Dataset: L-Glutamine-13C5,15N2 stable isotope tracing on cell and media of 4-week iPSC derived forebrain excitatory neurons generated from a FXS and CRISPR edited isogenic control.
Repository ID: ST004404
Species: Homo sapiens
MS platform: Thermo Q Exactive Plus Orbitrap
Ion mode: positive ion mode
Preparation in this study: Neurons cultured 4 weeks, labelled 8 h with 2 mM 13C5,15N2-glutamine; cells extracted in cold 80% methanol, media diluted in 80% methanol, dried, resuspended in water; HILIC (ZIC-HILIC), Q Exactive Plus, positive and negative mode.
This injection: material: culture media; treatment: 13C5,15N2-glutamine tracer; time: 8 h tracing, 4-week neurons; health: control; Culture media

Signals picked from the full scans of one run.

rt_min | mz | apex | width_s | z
8.03 | 107.066 | 1.2e6 | 27 | -
8.05 | 89.055 | 6.3e7 | 21 | -
8.05 | 130.050 | 1.4e7 | 23 | -
8.05 | 156.077 | 1.3e7 | 13 | 1
8.05 | 148.074 | 6.9e6 | 10 | -
8.05 | 131.047 | 4.1e6 | 21 | -
8.05 | 110.072 | 3.8e6 | 31 | 1
8.05 | 131.118 | 3.0e6 | 7 | -
8.05 | 162.097 | 2.5e6 | 35 | -
8.05 | 110.027 | 1.8e6 | 18 | -
8.05 | 136.069 | 1.6e6 | 18 | -
8.05 | 132.057 | 1.5e6 | 28 | -
8.05 | 88.052 | 1.3e6 | 17 | -
8.05 | 150.080 | 9.1e5 | 13 | -
8.07 | 74.097 | 7.6e6 | 17 | -
8.07 | 135.067 | 6.3e6 | 24 | -
8.07 | 135.060 | 6.1e6 | 7 | -
8.07 | 104.107 | 4.5e6 | 10 | -
8.07 | 84.045 | 3.5e6 | 17 | -
8.07 | 154.093 | 1.5e6 | 23 | -
8.07 | 192.043 | 8.3e5 | 14 | -
8.10 | 146.092 | 1.1e7 | 11 | 1
8.10 | 132.050 | 1.1e6 | 45 | -
8.10 | 85.042 | 8.3e5 | 16 | -
8.12 | 113.108 | 3.1e6 | 10 | -
8.12 | 365.105 | 1.4e6 | 14 | 1
8.15 | 664.116 | 6.5e6 | 31 | 1
8.15 | 146.118 | 5.3e6 | 10 | -
8.15 | 72.081 | 2.4e6 | 8 | 1
8.15 | 86.061 | 1.4e6 | 10 | -
8.15 | 136.068 | 1.0e6 | 17 | -
8.15 | 154.096 | 8.4e5 | 21 | -
8.15 | 130.082 | 8.1e5 | 21 | -
8.17 | 123.056 | 4.8e6 | 34 | 1
8.17 | 130.159 | 2.7e6 | 30 | -
8.19 | 87.045 | 3.6e6 | 7 | -
8.19 | 153.077 | 2.6e6 | 8 | -
8.19 | 152.093 | 2.3e6 | 6 | -
8.19 | 112.087 | 8.1e5 | 38 | -
8.22 | 113.108 | 3.3e6 | 7 | -
